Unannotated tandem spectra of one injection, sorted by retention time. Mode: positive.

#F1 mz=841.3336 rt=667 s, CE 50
417.9551|99%; 421.2746|86%; 448.5604|91%; 683.4962|100%

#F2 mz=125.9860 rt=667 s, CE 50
51.4481|17%; 51.7343|14%; 78.8676|14%; 108.0443|100%

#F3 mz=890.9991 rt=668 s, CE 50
110.0710|100%; 120.0808|17%; 129.1024|32%; 179.3158|11%; 205.4817|13%; 211.2857|11%; 216.5513|12%; 323.5378|12%

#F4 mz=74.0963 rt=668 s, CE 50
46.0651|11%; 74.0964|100%

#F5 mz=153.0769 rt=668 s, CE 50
41.5930|39%; 55.6914|35%; 67.0970|36%; 88.0579|100%

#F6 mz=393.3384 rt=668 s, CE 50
101.7487|22%; 108.6680|25%; 115.6941|22%; 126.0503|22%; 147.2255|19%; 149.2095|20%; 173.6351|20%; 251.1669|23%; 322.2535|100%

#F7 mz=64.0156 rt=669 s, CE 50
40.5902|83%; 45.4183|88%; 46.1944|100%; 46.3328|87%; 47.4300|88%; 50.3106|83%; 55.1415|97%; 59.1100|86%; 60.3383|97%; 60.9655|82%

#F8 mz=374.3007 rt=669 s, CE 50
57.9891|95%; 157.7710|100%

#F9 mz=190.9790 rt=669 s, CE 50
45.5744|100%; 63.3967|99%; 151.5197|99%; 183.7483|91%

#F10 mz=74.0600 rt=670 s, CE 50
46.0651|100%; 74.0602|6%

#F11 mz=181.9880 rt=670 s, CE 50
41.8932|32%; 53.3382|29%; 94.8215|28%; 139.1231|100%; 158.9225|28%

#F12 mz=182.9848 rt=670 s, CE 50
63.1315|85%; 113.9633|100%; 137.7552|85%

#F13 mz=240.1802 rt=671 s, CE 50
66.1303|100%; 71.7000|95%; 98.6928|96%; 111.9772|87%

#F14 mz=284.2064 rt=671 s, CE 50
56.2600|96%; 62.6588|94%; 69.7517|88%; 76.3947|91%; 83.6518|82%; 96.4262|100%; 131.2836|89%; 136.8721|95%

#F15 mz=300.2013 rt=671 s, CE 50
60.7189|75%; 95.3559|100%; 121.4009|66%; 129.4251|71%

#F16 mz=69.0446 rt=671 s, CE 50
49.5993|12%; 51.6379|11%; 69.0446|100%

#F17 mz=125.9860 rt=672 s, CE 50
81.1059|15%; 108.0360|23%; 108.0439|100%; 120.9252|16%

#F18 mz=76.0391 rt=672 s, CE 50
54.6749|98%; 57.8214|97%; 76.0391|100%

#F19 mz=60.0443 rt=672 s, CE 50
42.0338|2%; 43.0178|38%; 48.3170|1%; 50.8651|1%; 60.0443|100%

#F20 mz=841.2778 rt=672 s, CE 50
576.8110|96%; 582.5184|100%

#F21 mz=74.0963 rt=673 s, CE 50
46.0651|11%; 74.0964|100%

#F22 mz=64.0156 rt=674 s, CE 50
41.4804|97%; 41.5128|90%; 43.0530|100%; 53.3099|98%

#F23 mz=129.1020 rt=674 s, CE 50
112.0994|41%; 129.1021|100%

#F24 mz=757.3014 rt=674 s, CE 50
81.5130|88%; 195.2916|81%; 207.0811|74%; 228.4379|100%

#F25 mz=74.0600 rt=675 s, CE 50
46.0651|100%; 74.0604|7%

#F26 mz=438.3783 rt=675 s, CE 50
54.2815|100%; 60.0217|95%; 96.8106|89%; 167.3337|85%; 175.2439|100%

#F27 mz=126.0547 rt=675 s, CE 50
108.0441|100%; 126.0553|40%

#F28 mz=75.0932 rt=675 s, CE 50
40.3244|25%; 42.8365|25%; 46.0649|100%; 47.0683|98%; 57.2233|31%

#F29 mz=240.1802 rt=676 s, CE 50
62.3738|91%; 63.7526|89%; 70.8623|88%; 80.9548|92%; 110.6419|100%; 166.6447|85%

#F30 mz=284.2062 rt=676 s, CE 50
50.5975|69%; 120.8721|100%; 200.2040|72%; 248.5785|71%; 252.3610|78%

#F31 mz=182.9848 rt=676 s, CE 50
43.1999|96%; 48.0771|100%; 50.8424|83%; 62.2924|85%; 105.3476|85%; 129.4657|100%; 149.5170|85%

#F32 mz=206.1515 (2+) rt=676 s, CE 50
58.0651|38%; 60.0805|26%; 76.6464|27%; 84.0806|39%; 104.9517|23%; 206.1522|100%; 270.2293|26%; 330.7164|22%; 372.4926|27%

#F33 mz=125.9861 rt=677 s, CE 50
80.0497|20%; 108.0441|100%

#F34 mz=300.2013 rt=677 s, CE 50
60.7425|89%; 66.7198|87%; 73.4442|100%; 246.1343|100%

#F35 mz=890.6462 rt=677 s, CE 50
408.1931|100%; 510.0847|76%; 510.4518|75%; 536.6597|68%; 546.1132|71%; 548.9519|66%; 568.0280|66%; 672.4050|72%; 776.4117|68%; 850.9432|76%

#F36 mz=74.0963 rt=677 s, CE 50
46.0651|11%; 74.0964|100%

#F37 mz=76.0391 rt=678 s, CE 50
76.1030|100%

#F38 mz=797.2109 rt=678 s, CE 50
84.0807|84%; 86.0967|45%; 110.0714|100%; 129.1019|44%; 203.1117|31%; 215.0730|42%; 346.3213|30%; 385.2827|38%; 543.8992|35%

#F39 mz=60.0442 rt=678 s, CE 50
42.0337|2%; 43.0178|38%; 53.5031|1%; 60.0443|100%

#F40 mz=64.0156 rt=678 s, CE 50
40.2921|90%; 40.6841|83%; 43.1062|91%; 43.7116|90%; 43.8966|83%; 46.6015|85%; 49.9306|100%; 51.2569|91%; 54.0435|100%; 59.6376|86%

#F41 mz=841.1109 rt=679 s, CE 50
496.9174|74%; 500.4139|77%; 506.2741|78%; 565.0807|76%; 690.2557|76%; 719.9056|92%; 766.6076|75%; 784.5353|82%; 836.0126|76%; 839.4579|100%

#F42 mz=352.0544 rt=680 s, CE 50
70.3266|90%; 147.5780|71%; 156.3517|78%; 172.2598|74%; 349.8119|100%

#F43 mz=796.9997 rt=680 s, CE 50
84.0808|100%; 86.0966|74%; 110.0714|79%; 287.9390|52%; 420.2199|58%; 548.5044|59%

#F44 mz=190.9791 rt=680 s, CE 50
48.7710|69%; 67.5395|79%; 105.9632|100%

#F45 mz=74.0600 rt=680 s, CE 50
46.0651|100%; 74.0603|6%

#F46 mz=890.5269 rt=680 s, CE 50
522.5092|90%; 630.4886|100%

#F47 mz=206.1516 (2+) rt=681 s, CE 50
58.0651|43%; 70.0650|29%; 84.0806|53%; 91.8965|7%; 101.6206|6%; 128.1066|9%; 138.0918|6%; 184.1558|8%; 206.1518|100%; 241.1546|15%

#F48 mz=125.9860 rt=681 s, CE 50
41.2303|18%; 45.3159|20%; 53.2230|17%; 84.9599|23%; 88.5445|17%; 108.0441|100%

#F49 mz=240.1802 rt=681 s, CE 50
51.2721|100%; 110.9437|89%; 112.9251|82%; 120.8809|84%; 170.3151|95%

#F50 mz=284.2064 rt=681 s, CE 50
51.5134|100%; 78.3890|98%

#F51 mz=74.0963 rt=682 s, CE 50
46.0651|10%; 74.0964|100%

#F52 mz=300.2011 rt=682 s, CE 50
64.5957|100%; 94.3201|76%; 102.0552|73%; 121.5315|76%; 128.0430|80%

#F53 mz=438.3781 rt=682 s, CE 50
54.1655|78%; 57.2509|73%; 67.9176|85%; 89.0594|100%; 189.4948|84%; 190.9595|85%

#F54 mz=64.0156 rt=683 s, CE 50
53.2240|100%; 58.4438|88%; 58.5057|84%

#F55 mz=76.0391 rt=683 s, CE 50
61.6761|100%

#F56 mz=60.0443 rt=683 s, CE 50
42.0337|2%; 43.0178|36%; 52.9634|1%; 60.0443|100%

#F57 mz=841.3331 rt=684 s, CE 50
781.8859|100%

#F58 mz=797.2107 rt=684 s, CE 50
788.0269|100%

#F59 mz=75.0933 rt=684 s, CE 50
46.0650|100%; 46.4470|31%; 47.0684|90%; 48.1082|38%; 57.5001|37%; 67.2184|36%

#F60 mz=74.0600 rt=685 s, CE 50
46.0650|100%; 74.0600|6%

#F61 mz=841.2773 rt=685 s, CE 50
441.2763|100%; 538.1116|94%

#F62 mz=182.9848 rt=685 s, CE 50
42.5761|100%; 43.3619|79%; 84.5441|78%; 106.0417|84%; 128.1414|91%

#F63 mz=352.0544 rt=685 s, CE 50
67.3655|100%; 83.5123|93%; 101.2591|90%; 125.0580|90%; 224.0011|97%; 332.7822|97%

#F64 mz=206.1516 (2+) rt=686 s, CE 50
58.0650|32%; 60.0808|10%; 70.0650|17%; 84.0807|36%; 128.1073|5%; 138.0911|5%; 183.1495|4%; 184.1571|7%; 206.1518|100%; 241.1549|11%

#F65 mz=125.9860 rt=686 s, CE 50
40.9879|14%; 84.9592|17%; 86.9269|12%; 108.0442|100%

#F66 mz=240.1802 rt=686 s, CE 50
109.3517|96%; 141.9896|100%; 228.4240|96%; 233.5478|83%

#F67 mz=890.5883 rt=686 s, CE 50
3152.8118|100%; 4061.0190|100%

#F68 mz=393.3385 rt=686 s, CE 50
52.0145|22%; 67.0947|24%; 70.0924|24%; 122.9078|25%; 322.2527|100%

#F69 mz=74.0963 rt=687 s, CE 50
46.0651|11%; 74.0964|100%

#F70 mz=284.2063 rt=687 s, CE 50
56.7467|73%; 71.8773|72%; 83.8264|78%; 84.9673|74%; 89.4691|73%; 94.5619|100%; 113.6294|80%

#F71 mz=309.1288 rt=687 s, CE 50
59.0490|58%; 69.8806|50%; 76.0217|100%; 84.0446|84%; 138.0553|100%; 282.1541|51%

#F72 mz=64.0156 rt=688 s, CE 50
41.6981|81%; 44.1449|100%; 57.4953|97%

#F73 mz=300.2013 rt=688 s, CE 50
53.3823|100%; 94.7548|89%; 96.4404|94%; 104.4550|93%; 254.6007|89%

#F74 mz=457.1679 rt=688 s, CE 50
58.0653|66%; 127.0325|100%; 192.0590|74%; 240.1534|48%; 251.0422|76%; 267.9660|49%; 394.0723|49%

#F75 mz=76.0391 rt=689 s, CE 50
46.1962|70%; 76.0396|100%

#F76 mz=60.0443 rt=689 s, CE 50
42.0336|2%; 43.0178|36%; 43.7922|1%; 60.0443|100%

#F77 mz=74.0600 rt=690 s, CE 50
46.0650|100%; 74.0600|5%

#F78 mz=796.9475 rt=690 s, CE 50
542.9233|100%

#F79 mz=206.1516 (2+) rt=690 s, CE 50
58.0650|25%; 60.0806|6%; 70.0650|14%; 84.0806|28%; 128.1071|3%; 138.0914|3%; 183.1486|4%; 184.1571|6%; 206.1517|100%; 241.1546|8%

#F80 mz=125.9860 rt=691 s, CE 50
40.3513|18%; 44.2021|19%; 45.8156|17%; 70.2061|21%; 108.0441|100%; 112.4428|21%; 113.4321|18%

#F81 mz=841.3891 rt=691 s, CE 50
542.1943|100%

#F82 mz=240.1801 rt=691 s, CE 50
60.0155|78%; 61.3702|78%; 99.3567|90%; 127.0301|87%; 154.3086|100%; 164.2397|99%

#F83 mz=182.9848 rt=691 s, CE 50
41.5921|81%; 48.6021|73%; 57.2585|76%; 57.7154|91%; 92.2429|100%; 113.9634|86%; 179.6133|75%

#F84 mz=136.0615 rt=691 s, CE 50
54.9349|7%; 136.0616|100%

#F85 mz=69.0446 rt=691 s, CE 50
47.1661|13%; 49.2478|12%; 53.3785|14%; 56.5406|11%; 60.9947|12%; 69.0447|100%

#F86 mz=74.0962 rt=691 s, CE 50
46.0650|11%; 74.0963|100%

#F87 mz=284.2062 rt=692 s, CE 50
57.1502|96%; 77.1859|90%; 90.8393|88%; 121.8793|100%

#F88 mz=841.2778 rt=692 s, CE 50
603.3163|100%

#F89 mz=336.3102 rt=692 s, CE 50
85.0290|100%; 86.9387|72%; 92.7639|72%; 103.4260|74%; 217.3631|73%

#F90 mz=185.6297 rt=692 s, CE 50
45.7269|31%; 47.5134|27%; 48.4690|27%; 55.1353|27%; 58.0652|100%; 84.0809|93%; 100.9671|72%; 166.6113|26%

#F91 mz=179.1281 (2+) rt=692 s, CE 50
57.0703|20%; 70.0652|46%; 84.0806|100%; 92.0783|36%; 152.0707|30%; 168.0373|21%; 179.1291|28%; 228.1709|37%; 229.1549|34%; 255.5682|21%

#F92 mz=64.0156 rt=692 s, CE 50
42.9337|86%; 44.6105|92%; 55.8313|100%

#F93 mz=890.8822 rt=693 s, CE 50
875.9315|100%

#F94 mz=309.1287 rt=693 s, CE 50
56.1627|49%; 59.0492|100%; 101.5927|46%; 148.0200|42%; 155.3334|39%; 162.5296|45%; 228.4212|63%; 250.5583|44%; 253.0804|39%; 301.3922|39%

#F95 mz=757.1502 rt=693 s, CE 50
88.0583|79%; 110.0716|100%; 137.0320|74%; 429.3535|81%

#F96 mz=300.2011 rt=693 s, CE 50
52.2126|100%; 147.9051|76%; 184.5105|79%

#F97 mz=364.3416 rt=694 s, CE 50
53.3518|98%; 72.5431|88%; 78.1165|84%; 101.9822|90%; 111.4119|82%; 181.4478|90%; 186.7668|98%; 244.3205|100%

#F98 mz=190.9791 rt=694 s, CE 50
52.7605|86%; 54.1188|81%; 54.7282|100%; 64.4512|80%; 68.4958|85%; 84.8630|92%; 104.3475|91%

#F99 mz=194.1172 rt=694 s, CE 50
58.0651|26%; 107.0492|23%; 135.0439|100%; 194.1173|54%

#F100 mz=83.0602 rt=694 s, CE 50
42.0338|100%; 83.0604|37%

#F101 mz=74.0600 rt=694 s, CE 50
46.0651|100%; 74.0600|5%

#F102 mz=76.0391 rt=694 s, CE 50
58.0654|86%; 58.3570|89%; 76.0393|100%

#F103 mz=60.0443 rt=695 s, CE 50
42.0337|2%; 43.0178|36%; 60.0443|100%

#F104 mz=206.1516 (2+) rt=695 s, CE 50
58.0651|29%; 60.0807|8%; 70.0651|17%; 84.0807|31%; 128.1075|3%; 138.0916|4%; 183.1487|2%; 184.1568|6%; 206.1518|100%; 241.1546|11%

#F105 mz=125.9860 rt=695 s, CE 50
62.4620|16%; 65.7869|16%; 71.2757|14%; 84.9596|20%; 87.4585|15%; 108.0444|100%; 111.3678|16%; 116.5703|16%

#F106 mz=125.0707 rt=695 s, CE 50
107.0604|100%; 125.0709|69%

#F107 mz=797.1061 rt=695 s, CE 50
84.0807|56%; 110.0711|100%; 120.0808|29%; 258.6011|20%

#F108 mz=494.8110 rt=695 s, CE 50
54.7697|92%; 65.2461|82%; 69.0270|92%; 87.2878|100%; 100.4287|84%; 335.4383|90%

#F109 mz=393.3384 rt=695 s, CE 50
178.8531|20%; 250.1593|22%; 251.1660|30%; 322.2535|100%

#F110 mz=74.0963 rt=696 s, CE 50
46.0651|11%; 74.0964|100%

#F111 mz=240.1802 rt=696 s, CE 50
51.4996|86%; 57.1366|97%; 82.7518|96%; 160.7750|92%; 160.7921|91%; 175.6598|100%

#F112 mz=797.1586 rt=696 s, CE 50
408.7161|100%

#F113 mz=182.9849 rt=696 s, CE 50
41.4362|97%; 48.0998|100%; 111.8238|91%

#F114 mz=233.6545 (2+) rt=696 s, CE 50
53.9185|85%; 64.1713|94%; 68.3743|86%; 70.0652|99%; 74.3289|83%; 82.9457|100%; 175.4431|84%; 184.0238|76%; 214.1647|78%; 279.7864|93%

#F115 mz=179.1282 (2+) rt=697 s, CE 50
67.0543|21%; 70.0651|36%; 84.0807|100%; 85.0650|15%; 92.0785|18%; 147.6128|23%; 152.0704|29%; 179.1284|47%; 228.1701|41%; 229.1555|24%

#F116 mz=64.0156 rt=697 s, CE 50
57.3473|100%

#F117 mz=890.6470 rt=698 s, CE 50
1224.5739|89%; 1960.9023|87%; 1999.7935|100%; 2033.3448|100%

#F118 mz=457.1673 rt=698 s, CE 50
50.2933|83%; 84.0930|100%; 151.2605|85%; 440.6536|100%

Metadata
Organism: Homo sapiens (uninfected)
Mass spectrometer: Thermo Orbitrap Exploris 240
Material: red blood cells
Health: uninfected
Time: 12 h
Treatment: vehicle (DMSO)
Run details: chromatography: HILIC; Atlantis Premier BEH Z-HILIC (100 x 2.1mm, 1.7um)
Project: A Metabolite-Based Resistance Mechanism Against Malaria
